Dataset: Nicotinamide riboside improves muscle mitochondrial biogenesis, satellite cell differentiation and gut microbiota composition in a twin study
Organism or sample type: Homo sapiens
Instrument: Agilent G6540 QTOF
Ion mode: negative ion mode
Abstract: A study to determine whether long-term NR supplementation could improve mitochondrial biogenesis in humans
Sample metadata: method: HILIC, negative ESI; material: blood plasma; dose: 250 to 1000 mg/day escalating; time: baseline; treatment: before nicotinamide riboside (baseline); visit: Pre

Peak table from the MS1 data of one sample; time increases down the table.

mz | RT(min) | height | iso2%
741.000 | 1.44 | 1.6e3 | -
889.002 | 1.44 | 1.3e3 | -
957.001 | 1.44 | 1.3e3 | -
320.994 | 1.45 | 1.9e3 | -
765.000 | 1.45 | 1.7e3 | -
240.992 | 1.45 | 1.6e3 | -
923.003 | 1.45 | 1.5e3 | -
212.993 | 1.45 | 1.5e3 | -
940.997 | 1.45 | 1.3e3 | -
584.994 | 1.46 | 2.1e3 | -
354.991 | 1.46 | 2.0e3 | -
698.999 | 1.46 | 2.0e3 | -
398.997 | 1.46 | 1.9e3 | -
656.997 | 1.46 | 1.7e3 | -
724.998 | 1.46 | 1.6e3 | -
502.271 | 1.46 | 1.5e3 | -
187.042 | 1.46 | 1.2e3 | -
522.994 | 1.47 | 2.1e3 | -
330.993 | 1.47 | 1.8e3 | -
773.000 | 1.47 | 1.5e3 | -
955.005 | 1.47 | 1.4e3 | -
272.993 | 1.47 | 1.4e3 | -
328.996 | 1.47 | 1.3e3 | -
402.993 | 1.48 | 2.0e3 | -
430.994 | 1.48 | 1.9e3 | -
460.994 | 1.48 | 1.7e3 | -
859.002 | 1.48 | 1.3e3 | -
917.004 | 1.48 | 1.3e3 | -
973.003 | 1.48 | 1.2e3 | -
951.003 | 1.48 | 1.2e3 | -
664.995 | 1.49 | 1.9e3 | -
703.002 | 1.49 | 1.5e3 | -
877.005 | 1.49 | 1.4e3 | -
893.002 | 1.49 | 1.4e3 | -
771.002 | 1.49 | 1.4e3 | -
284.992 | 1.49 | 1.3e3 | -
716.998 | 1.50 | 2.0e3 | -
570.992 | 1.50 | 1.9e3 | -
404.997 | 1.50 | 1.7e3 | -
555.000 | 1.50 | 1.6e3 | -
